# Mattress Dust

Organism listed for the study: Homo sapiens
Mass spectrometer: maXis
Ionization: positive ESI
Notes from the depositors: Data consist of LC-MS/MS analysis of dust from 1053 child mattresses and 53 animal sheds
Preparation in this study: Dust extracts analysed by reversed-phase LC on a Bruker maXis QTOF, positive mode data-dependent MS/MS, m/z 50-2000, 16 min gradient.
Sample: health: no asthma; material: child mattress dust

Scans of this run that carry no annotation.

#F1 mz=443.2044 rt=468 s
# peak_mz|Height
443.2047|100.0
142.9400|16.6
363.2519|6.6
437.1942|5.5
195.0615|3.1
370.6902|2.5
193.0628|2.1

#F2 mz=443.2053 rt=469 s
# peak_mz|Height
443.2055|100.0
142.9396|20.5
363.2478|8.2
364.2482|3.1
195.0609|2.8
339.2463|1.8

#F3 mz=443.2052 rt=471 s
# peak_mz|Height
443.2047|100.0
142.9387|25.1
363.2496|13.7
419.1753|12.5
437.1833|5.9
365.1407|4.9
195.0615|4.8

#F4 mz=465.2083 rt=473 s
# peak_mz|Height
385.2926|100.0
386.2938|25.4
419.1759|11.3
437.1857|5.3
420.1796|4.1
401.1700|4.0
365.1440|3.9
383.1571|3.5
387.2953|3.4

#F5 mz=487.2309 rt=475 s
# peak_mz|Height
487.2314|100.0
419.1770|31.3
437.1863|12.7
401.1674|10.0
142.9393|9.3
365.1462|8.9
383.1560|8.8
420.1791|6.3
407.2735|5.7
367.2820|5.4
368.2806|2.6
384.1563|2.6
442.1927|2.2
195.0614|2.1

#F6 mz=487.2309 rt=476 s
# peak_mz|Height
487.2300|100.0
419.1785|43.4
383.1548|21.0
437.1897|18.0
401.1660|15.7
142.9389|11.7
365.1446|11.6
420.1805|9.9
367.2820|8.9
407.2756|6.0
384.1589|5.7
368.2824|3.7
442.1896|3.4
438.1883|3.2

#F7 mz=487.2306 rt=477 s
# peak_mz|Height
487.2304|100.0
419.1782|44.9
401.1663|24.0
437.1888|21.4
383.1559|19.8
142.9385|11.4
365.1445|10.0
367.2793|8.9
420.1809|8.7
402.1705|5.2
384.1592|4.5
438.1879|3.8
366.1509|3.8
407.2741|3.1

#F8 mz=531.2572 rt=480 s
# peak_mz|Height
531.2560|100.0
411.3094|13.3
412.3111|6.3
142.9384|5.2
419.1786|4.1
451.3025|3.2

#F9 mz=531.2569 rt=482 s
# peak_mz|Height
531.2550|100.0
411.3080|16.2
142.9394|4.1
412.3095|4.0
529.3130|3.9
451.2992|3.4

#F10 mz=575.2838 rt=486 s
# peak_mz|Height
575.2824|100.0
455.3351|8.5
495.3253|2.5
456.3381|2.1
301.1409|1.7
142.9411|1.6

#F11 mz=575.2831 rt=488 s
# peak_mz|Height
575.2826|100.0
455.3337|10.9
456.3379|5.7
495.3237|5.2
457.3392|1.4

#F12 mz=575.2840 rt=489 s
# peak_mz|Height
575.2831|100.0
455.3337|13.6
456.3379|4.3
495.3235|2.9
496.3213|2.0
133.0853|1.4
142.9382|1.4

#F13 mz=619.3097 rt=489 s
# peak_mz|Height
619.3087|100.0
499.3600|5.6
500.3674|3.4
539.3536|2.9
540.0035|2.5

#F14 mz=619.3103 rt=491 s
# peak_mz|Height
619.3093|100.0
499.3609|8.4
500.3642|2.2
539.3525|1.3
539.9947|1.0
477.9842|0.9

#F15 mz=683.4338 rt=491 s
# peak_mz|Height
683.4332|100.0
371.1611|2.0

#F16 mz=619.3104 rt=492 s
# peak_mz|Height
619.3097|100.0
499.3586|5.7
500.3660|2.8
539.3516|1.5
133.0865|0.6
617.3881|0.6
239.0852|0.5

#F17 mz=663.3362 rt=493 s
# peak_mz|Height
663.3362|100.0
543.3865|4.2
544.3867|1.4
563.3987|1.0
583.3781|1.0
339.1609|0.8
371.1588|0.8
561.3919|0.7

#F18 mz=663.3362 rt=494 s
# peak_mz|Height
663.3354|100.0
543.3861|5.8
544.3903|1.7
561.4040|1.1
583.3779|0.7
563.4021|0.7
562.3972|0.7

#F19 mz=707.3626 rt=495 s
# peak_mz|Height
707.3621|100.0
587.4133|2.3
588.4072|2.1
606.4279|1.3
605.4246|1.2
607.4264|1.1
608.4296|0.9

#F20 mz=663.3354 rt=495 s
# peak_mz|Height
663.3350|100.0
543.3852|4.0
544.3932|1.1
133.0856|1.0
561.3961|0.8
563.3990|0.7

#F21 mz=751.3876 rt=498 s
# peak_mz|Height
751.3874|100.0
650.4557|3.2
651.4517|2.6
649.4395|2.0
631.4413|1.7
632.4410|0.9
133.0864|0.8

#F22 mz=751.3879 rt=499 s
# peak_mz|Height
751.3881|100.0
651.4513|2.5
650.4485|2.4
631.4360|2.1
649.4504|1.6
632.4366|0.9
652.4642|0.8
713.3265|0.8

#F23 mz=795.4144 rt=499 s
# peak_mz|Height
795.4143|100.0
694.4781|4.0
693.4762|2.6
695.4808|2.5
449.3695|1.6
675.4590|1.5
696.4867|1.5

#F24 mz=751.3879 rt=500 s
# peak_mz|Height
751.3878|100.0
713.3199|2.4
650.4514|2.4
649.4623|2.2
631.4381|1.9
133.0867|1.8

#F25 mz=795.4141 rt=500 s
# peak_mz|Height
795.4124|100.0
694.4784|4.2
695.4816|3.1
133.0897|2.3
675.4641|2.0

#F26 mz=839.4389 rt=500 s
# peak_mz|Height
839.4386|100.0
738.4953|6.7
739.5057|3.3

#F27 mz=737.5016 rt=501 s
# peak_mz|Height
737.5012|100.0

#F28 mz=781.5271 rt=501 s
# peak_mz|Height
781.5262|100.0

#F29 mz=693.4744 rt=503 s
# peak_mz|Height
693.4740|100.0
371.1593|0.9

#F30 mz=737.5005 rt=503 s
# peak_mz|Height
737.4993|100.0

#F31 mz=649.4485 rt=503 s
# peak_mz|Height
649.4489|100.0

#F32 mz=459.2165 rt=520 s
# peak_mz|Height
135.0449|100.0
161.0959|51.1
324.3241|21.9
433.1928|13.7
315.2210|12.9
162.1003|10.6
395.1758|10.2
415.1814|10.2
136.0482|9.7
297.2132|7.0
289.2059|6.7
413.1891|6.1
377.1667|6.0
271.1942|5.4

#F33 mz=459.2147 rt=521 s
# peak_mz|Height
135.0442|100.0
161.0966|47.9
395.1755|11.4
324.3264|10.7
415.1793|10.1
315.2204|9.5
413.1888|7.1
333.2302|6.1
433.1907|6.1
162.1009|5.8
397.1740|5.8
289.2040|5.7
377.1680|5.6
297.2079|5.3

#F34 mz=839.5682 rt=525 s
# peak_mz|Height
839.5695|100.0

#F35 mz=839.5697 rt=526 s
# peak_mz|Height
839.5695|100.0

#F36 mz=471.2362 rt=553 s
# peak_mz|Height
471.2364|100.0
142.9395|18.0
391.2779|4.5
195.0588|2.4
351.2865|2.3

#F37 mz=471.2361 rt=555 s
# peak_mz|Height
471.2360|100.0
142.9387|22.1
391.2776|8.4
367.2823|2.0
144.9308|1.8
392.2829|1.8

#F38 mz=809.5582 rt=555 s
# peak_mz|Height
809.5577|100.0
471.2371|5.7

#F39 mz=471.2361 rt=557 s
# peak_mz|Height
471.2354|100.0
142.9389|23.1
391.2785|4.4
403.1414|4.3
469.2860|3.8

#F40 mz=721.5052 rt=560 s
# peak_mz|Height
721.5057|100.0
515.2553|1.9

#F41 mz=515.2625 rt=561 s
# peak_mz|Height
515.2619|100.0
142.9381|9.5
395.3151|5.2
435.3074|4.2
239.1509|2.7
133.0858|1.9
177.1112|1.6
436.3109|1.6
411.3110|1.5
347.2529|1.0
144.9427|1.0

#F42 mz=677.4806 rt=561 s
# peak_mz|Height
677.4791|100.0
283.2628|1.2

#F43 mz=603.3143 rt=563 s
# peak_mz|Height
603.3138|100.0
483.3648|6.1
484.3683|3.0
313.1760|2.9
523.3534|2.1
499.3621|1.8
524.3513|1.4

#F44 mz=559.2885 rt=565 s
# peak_mz|Height
559.2893|100.0
439.3355|10.4
440.3416|5.9
479.3329|5.4
142.9387|4.0
177.1101|3.2
133.0846|3.1

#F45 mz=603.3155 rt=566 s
# peak_mz|Height
603.3145|100.0
483.3630|6.0
484.3686|2.7
523.3611|2.4

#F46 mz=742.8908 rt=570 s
# peak_mz|Height
384.1949|100.0
250.0873|13.2
385.1967|13.1
272.0686|10.1
232.0763|3.8
251.0905|3.1

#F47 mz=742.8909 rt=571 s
# peak_mz|Height
384.1938|100.0
250.0875|20.0
385.1953|16.9
272.0673|11.3
379.2814|10.3
232.0763|4.6
251.0887|4.1

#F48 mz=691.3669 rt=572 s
# peak_mz|Height
691.3666|100.0
571.4151|3.6
326.2774|1.2
367.1850|1.0
611.3959|0.9
333.1404|0.8

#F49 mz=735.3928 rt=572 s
# peak_mz|Height
735.3911|100.0
369.2916|3.2
379.2832|2.9
615.4433|2.8
370.2998|2.1

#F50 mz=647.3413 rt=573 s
# peak_mz|Height
647.3398|100.0
527.3906|5.7
528.3865|3.6

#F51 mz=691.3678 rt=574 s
# peak_mz|Height
691.3668|100.0
571.4158|3.2

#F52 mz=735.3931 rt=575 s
# peak_mz|Height
735.3932|100.0
369.2989|5.0
325.2691|4.0
615.4453|2.3

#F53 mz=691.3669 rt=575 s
# peak_mz|Height
691.3671|100.0
326.2742|2.2
391.3304|1.8

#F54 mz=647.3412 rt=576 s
# peak_mz|Height
647.3387|100.0
527.3995|7.8

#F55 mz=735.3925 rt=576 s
# peak_mz|Height
735.3926|100.0
436.3408|7.5
325.2729|5.5
615.4469|2.5
433.1554|2.1

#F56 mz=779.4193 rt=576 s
# peak_mz|Height
779.4189|100.0
369.2962|7.6
184.0742|7.2
311.2930|2.6
133.0853|2.4

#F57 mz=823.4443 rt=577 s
# peak_mz|Height
823.4447|100.0
823.5688|19.2

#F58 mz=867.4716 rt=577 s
# peak_mz|Height
867.4735|100.0
766.5316|7.8
767.5380|4.8

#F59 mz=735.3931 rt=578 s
# peak_mz|Height
735.3916|100.0
325.2703|2.4
436.3371|1.6
635.4477|1.4
615.4472|1.2

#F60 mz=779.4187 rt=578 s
# peak_mz|Height
779.4202|100.0
184.0747|7.8
678.4767|1.9
679.4828|1.9
283.2583|1.9
133.0855|1.8

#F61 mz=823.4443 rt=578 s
# peak_mz|Height
823.4451|100.0
823.5701|14.2

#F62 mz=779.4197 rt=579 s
# peak_mz|Height
779.4193|100.0
184.0738|7.1
659.4688|2.3
678.4763|1.9

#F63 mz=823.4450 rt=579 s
# peak_mz|Height
823.4447|100.0
723.5057|3.3

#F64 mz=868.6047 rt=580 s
# peak_mz|Height
868.6026|100.0
735.3882|5.8

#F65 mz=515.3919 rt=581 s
# peak_mz|Height
515.3914|100.0

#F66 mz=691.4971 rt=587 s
# peak_mz|Height
691.4960|100.0
311.2941|2.3

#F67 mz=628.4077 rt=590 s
# peak_mz|Height
628.4073|100.0
283.2622|36.8
311.2907|12.4
144.0747|6.1
133.0835|5.4

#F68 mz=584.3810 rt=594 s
# peak_mz|Height
584.3818|100.0
283.2636|30.4
284.2655|9.7

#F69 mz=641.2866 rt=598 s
# peak_mz|Height
641.2845|100.0
161.0953|10.8
135.0448|10.6
623.2726|6.7
345.1439|5.8
463.1849|5.3
347.1621|5.2
283.2640|4.2
464.1863|4.2
625.2922|4.2
319.0959|4.2

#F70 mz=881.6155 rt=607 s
# peak_mz|Height
881.6146|100.0
879.6136|5.3

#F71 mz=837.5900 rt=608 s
# peak_mz|Height
837.5892|100.0

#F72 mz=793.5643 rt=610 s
# peak_mz|Height
793.5642|100.0

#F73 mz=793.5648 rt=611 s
# peak_mz|Height
793.5646|100.0
184.0772|3.0

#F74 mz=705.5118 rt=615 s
# peak_mz|Height
705.5095|100.0
355.0669|3.2

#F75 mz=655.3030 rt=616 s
# peak_mz|Height
655.3030|100.0
345.1464|43.1
346.1499|9.8
135.0444|4.4
332.1350|3.1
161.0976|2.8
347.1536|2.5
144.0760|1.7
333.1493|1.5

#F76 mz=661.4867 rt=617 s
# peak_mz|Height
661.4853|100.0
641.7347|2.1

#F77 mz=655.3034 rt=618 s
# peak_mz|Height
655.3027|100.0
345.1470|46.8
346.1512|15.2
133.0862|8.3
135.0465|4.9
467.1841|3.4
333.1432|3.3
177.1148|3.0
332.1400|2.9

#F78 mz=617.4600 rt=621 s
# peak_mz|Height
617.4595|100.0
617.3484|1.7

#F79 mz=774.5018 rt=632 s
# peak_mz|Height
774.4985|100.0
144.5793|7.3
133.0892|5.9
177.1100|5.4

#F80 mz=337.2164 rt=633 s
# peak_mz|Height
161.0969|100.0
337.2172|19.4
162.1000|14.4
203.1076|9.9
147.0443|9.8
105.0705|5.2
281.1512|5.2
146.0725|5.0

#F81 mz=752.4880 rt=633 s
# peak_mz|Height
752.4867|100.0
166.0897|6.4
177.1116|4.6

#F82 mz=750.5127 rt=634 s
# peak_mz|Height
133.0866|100.0
333.1818|96.0
177.1104|93.0
144.0783|82.1
377.2076|52.7

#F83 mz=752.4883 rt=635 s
# peak_mz|Height
752.4904|100.0
166.0894|5.2

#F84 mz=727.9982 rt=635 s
# peak_mz|Height
133.0868|100.0
177.1112|57.7
144.0790|52.7
221.1389|49.1
188.1038|40.9
377.2188|39.4
184.0787|38.4

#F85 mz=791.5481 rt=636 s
# peak_mz|Height
791.5509|100.0
789.5316|11.5
708.9544|5.0
708.4612|4.8
184.0739|4.3

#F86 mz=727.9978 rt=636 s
# peak_mz|Height
311.2943|100.0
133.0838|62.7
144.0761|62.7
188.1036|56.2
377.2125|53.7
727.9930|53.2

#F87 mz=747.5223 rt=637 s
# peak_mz|Height
747.5208|100.0
312.2953|3.8

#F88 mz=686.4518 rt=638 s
# peak_mz|Height
686.4490|100.0
188.1027|2.6

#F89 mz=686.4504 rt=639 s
# peak_mz|Height
686.4496|100.0
144.0792|5.9
166.0894|4.5
177.1131|4.5
684.4463|4.3
188.1055|3.6
133.0881|3.4

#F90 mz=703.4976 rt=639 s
# peak_mz|Height
703.4966|100.0
312.2999|4.3
184.0741|3.4
133.0872|2.5

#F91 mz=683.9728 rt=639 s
# peak_mz|Height
311.2917|100.0
144.0757|68.8
166.0909|68.5
177.1115|49.2
133.0870|41.1
377.2126|37.5
312.2975|36.9
